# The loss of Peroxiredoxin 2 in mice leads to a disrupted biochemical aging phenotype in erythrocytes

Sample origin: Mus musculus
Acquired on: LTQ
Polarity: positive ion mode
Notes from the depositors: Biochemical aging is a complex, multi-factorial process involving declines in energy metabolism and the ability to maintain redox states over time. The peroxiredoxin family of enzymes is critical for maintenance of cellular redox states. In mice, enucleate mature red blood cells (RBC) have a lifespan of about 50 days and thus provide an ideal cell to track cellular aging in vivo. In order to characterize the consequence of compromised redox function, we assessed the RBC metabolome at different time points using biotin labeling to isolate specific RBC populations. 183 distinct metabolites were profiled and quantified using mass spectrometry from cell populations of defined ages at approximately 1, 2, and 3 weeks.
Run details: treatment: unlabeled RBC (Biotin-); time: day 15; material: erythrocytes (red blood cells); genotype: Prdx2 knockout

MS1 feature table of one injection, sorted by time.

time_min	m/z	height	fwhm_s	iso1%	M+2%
4.18	303.1	2.1e4	5	-	-
4.18	810.3	1.6e4	6	-	-
4.18	289.0	1.1e4	7	-	-
4.18	218.1	5.0e4	3	-	-
4.18	255.1	4.0e4	3	-	-
4.18	405.3	3.0e4	2	44	-
4.18	226.1	2.8e4	3	-	-
4.18	605.3	1.9e4	2	59	-
4.18	604.3	1.3e4	2	-	-
4.19	254.0	9.0e4	2	-	-
4.19	394.4	7.7e4	6	-	-
4.19	435.4	1.7e4	4	-	-
4.19	643.5	1.6e4	2	-	-
4.19	575.1	1.1e4	3	-	-
4.20	390.2	2.5e4	3	-	-
4.20	253.1	1.7e4	7	-	-
4.20	372.4	1.1e4	3	-	-
4.20	502.1	1.0e4	2	-	-
4.21	139.1	2.4e4	16	-	-
4.21	389.5	1.1e4	5	-	-
4.21	340.3	1.1e4	6	-	-
4.21	332.3	1.3e4	2	-	-
4.22	665.2	1.6e4	2	-	-
4.22	425.4	1.3e4	3	-	-
4.23	671.3	8.3e4	3	33	-
4.23	105.1	1.7e4	33	-	-
4.23	476.0	1.6e4	2	-	-
4.23	310.1	1.5e4	8	-	-
4.23	339.1	1.3e4	3	-	-
4.23	376.1	1.1e4	3	-	-
4.23	540.4	1.1e4	4	-	-
4.24	590.9	9.1e4	1	40	-
4.24	593.0	3.2e4	2	40	-
4.24	372.9	2.5e4	2	26	-
4.24	327.6	1.7e4	2	-	-
4.24	448.0	1.4e4	2	-	-
4.24	588.6	1.4e4	3	-	-
4.24	679.1	1.3e4	3	-	-
4.24	424.5	1.2e4	4	-	-
4.24	455.2	6.1e4	2	22	-
4.24	411.7	5.8e4	12	-	-
4.24	450.1	5.8e4	2	-	-
4.24	672.1	3.5e4	3	-	-
4.24	458.2	1.3e4	2	42	-
4.24	810.0	1.2e4	2	-	-
4.24	381.4	1.1e4	2	-	-
4.25	464.5	2.0e4	2	-	-
4.25	468.9	1.3e4	2	-	-
4.26	337.1	1.5e4	6	-	-
4.26	345.5	1.1e4	2	-	-
4.27	355.1	3.9e4	2	-	-
4.27	408.5	1.5e4	8	-	-
4.27	489.6	1.4e4	3	-	-
4.27	483.8	1.4e4	3	-	-
4.27	709.9	1.2e4	2	-	-
4.27	666.3	7.0e4	2	35	19
4.27	479.1	2.0e4	2	-	-
4.27	121.2	1.5e4	16	-	-
4.27	478.1	1.2e4	3	-	-
4.28	805.2	1.4e4	5	-	-
4.28	947.0	1.0e4	5	-	-
4.29	411.1	6.7e4	14	-	-
4.29	174.2	5.3e4	74	-	-
4.29	157.2	4.4e4	34	-	-
4.29	226.1	2.8e4	5	-	-
4.29	390.1	2.1e4	2	-	-
4.29	493.8	1.9e4	1	-	-
4.29	294.1	1.6e4	7	-	-
4.30	315.1	2.9e4	3	-	-
4.30	372.2	2.2e4	3	-	-
4.30	316.1	1.7e4	5	-	-
4.30	125.2	1.4e4	31	-	-
4.30	336.4	1.4e4	17	-	-
4.30	353.2	1.2e4	6	-	-
4.30	389.3	1.1e4	7	-	-
4.31	444.4	1.2e4	2	-	-
4.31	400.3	1.2e4	3	-	-
4.31	333.0	1.1e4	2	-	-
4.31	508.5	2.2e4	2	-	-
4.31	393.1	1.8e4	9	-	-
4.31	287.1	1.7e4	5	-	-
4.31	507.5	1.5e4	3	-	-
4.31	416.2	1.4e4	13	-	-
4.31	510.2	1.3e4	3	-	-
4.31	407.6	1.1e4	4	-	-
4.31	496.0	1.1e4	3	49	-
4.31	375.2	1.1e4	3	-	-
4.32	266.1	1.5e4	4	-	-
4.32	238.1	1.4e4	4	-	-
4.32	753.6	1.1e4	2	-	-
4.33	448.2	2.6e4	5	-	-
4.33	413.2	1.7e4	14	-	-
4.34	523.0	2.8e4	2	-	-
4.34	445.3	1.6e4	4	-	-
4.34	524.7	1.2e4	2	-	-
4.34	529.0	1.3e4	3	-	-
4.34	428.2	1.2e4	2	-	-
4.34	477.1	1.2e4	8	-	-
4.35	410.1	2.8e4	14	-	-
4.35	392.1	1.9e4	11	-	-
